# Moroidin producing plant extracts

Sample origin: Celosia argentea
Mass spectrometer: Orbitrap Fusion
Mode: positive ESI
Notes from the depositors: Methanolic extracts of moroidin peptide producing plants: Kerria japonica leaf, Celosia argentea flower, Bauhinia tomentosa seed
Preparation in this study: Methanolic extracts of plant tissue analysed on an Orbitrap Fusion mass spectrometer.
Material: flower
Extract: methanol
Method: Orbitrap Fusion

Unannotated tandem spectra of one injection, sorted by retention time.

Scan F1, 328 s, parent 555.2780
STRONG, >15%:
333.0792 335.0946 555.2785
WEAK, <15%:
50.9499 70.0657 71.1037 82.9375 102.9422 170.0280 368.3906 442.4242 448.7073 471.2151

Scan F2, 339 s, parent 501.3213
STRONG, >15%:
173.1326 175.1491 187.1480 189.1273 191.1432 201.1637 203.1432 203.1795 247.1691 391.3011 409.3123 419.2943 421.3101 437.3053 455.3161 483.3124 501.3185
WEAK, <15%:
189.1638 217.1589 219.1740 439.3211 465.2983

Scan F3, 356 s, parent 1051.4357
STRONG, >15%:
331.0642 495.3068 743.3615 803.3799 1051.4352
WEAK, <15%:
83.9572 99.0444 173.0418 227.0532 324.9655 531.2153 674.5427 699.3641

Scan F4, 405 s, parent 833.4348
STRONG, >15%:
173.0419 187.0580 331.0635 345.0795 511.3379
WEAK, <15%:
82.8940 160.8684 199.0221 355.9324 425.7630 467.3492 525.3207 535.4371 671.1628 687.3706 745.6740 773.0575

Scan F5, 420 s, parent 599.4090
STRONG, >15%:
221.1535 339.2893 599.4095
WEAK, <15%:
121.1012 155.0104 165.0913 181.1223 203.1434 247.1692 265.2523 287.2003 317.0626 391.2624 427.2987 507.3472 563.2976

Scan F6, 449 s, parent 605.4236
STRONG, >15%:
177.0883 178.0923 193.1198 207.0989 208.1024 223.1302 224.1334 253.1407 254.1436
WEAK, <15%:
59.0499 131.1066 194.1230 269.1729 270.1736 283.1518 295.1874 296.1914 325.1977 326.2009 370.2257 371.2393 372.2451

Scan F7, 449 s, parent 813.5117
STRONG, >15%:
184.0737 519.2939 535.2881 813.5115
WEAK, <15%:
97.0286 646.7784

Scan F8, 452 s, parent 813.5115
STRONG, >15%:
184.0731 519.2947 535.2867 813.5085
WEAK, <15%:
81.0703 434.0015 536.7477

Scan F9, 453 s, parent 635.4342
STRONG, >15%:
177.0883 193.1196 207.0989 223.1301 253.1408 295.1874
WEAK, <15%:
59.0498 127.0757 131.1064 184.0734 224.0816 269.1717 283.1508 299.1835 324.0474 325.1967 341.2277 369.2249 371.2393 411.2664 535.7160

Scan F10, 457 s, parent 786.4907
STRONG, >15%:
184.0734 277.1798 295.1906 613.4464 645.4718
WEAK, <15%:
81.0703 111.0443 137.0598 179.1064 185.0766 203.1799 231.1740 249.1851 320.2218 337.2735 351.2177

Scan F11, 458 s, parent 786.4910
STRONG, >15%:
137.0598 277.1797 295.1905 613.4462 645.4722
WEAK, <15%:
81.0705 111.0444 184.0734 203.1792 221.1904 231.1744 249.1848 320.2220 337.2728 351.2161 786.4797

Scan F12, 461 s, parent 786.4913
STRONG, >15%:
137.0598 277.1797 295.1903 613.4461 645.4722
WEAK, <15%:
81.0704 95.0860 111.0443 184.0733 203.1797 231.1743 249.1850 320.2220 337.2740 351.2158
